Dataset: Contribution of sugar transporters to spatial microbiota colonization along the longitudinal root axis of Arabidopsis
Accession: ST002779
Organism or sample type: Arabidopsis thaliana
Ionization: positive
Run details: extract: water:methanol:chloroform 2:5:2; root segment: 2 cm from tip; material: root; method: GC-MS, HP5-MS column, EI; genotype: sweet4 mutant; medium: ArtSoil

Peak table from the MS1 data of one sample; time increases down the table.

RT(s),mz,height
1411,155.0,2.4e3
1411,160.0,2.2e3
1411,175.1,2.0e3
1411,108.0,1.9e3
1411,119.1,8.3e3
1411,91.0,5.4e3
1411,121.0,4.9e3
1411,67.0,4.6e3
1411,213.1,4.5e3
1411,161.1,4.5e3
1411,143.1,4.4e3
1411,120.0,3.7e3
1411,157.0,3.2e3
1411,187.1,2.1e3
1411,201.1,1.8e3
1411,352.2,1.8e3
1411,228.1,1.8e3
1411,94.0,1.6e3
1411,144.0,1.4e3
1411,122.0,1.4e3
1411,295.1,1.4e3
1411,394.4,1.1e4
1411,81.1,9.9e3
1411,97.1,7.9e3
1411,105.0,6.7e3
1411,355.2,6.2e3
1411,109.1,4.7e3
1411,351.3,4.5e3
1411,379.3,3.9e3
1411,199.1,2.8e3
1411,137.0,2.5e3
1411,354.3,2.4e3
1411,243.1,2.2e3
1411,344.1,2.2e3
1411,227.1,2.1e3
1411,372.2,2.1e3
1411,185.1,2.1e3
1411,241.1,2.0e3
1411,353.3,1.7e3
1411,214.1,1.7e3
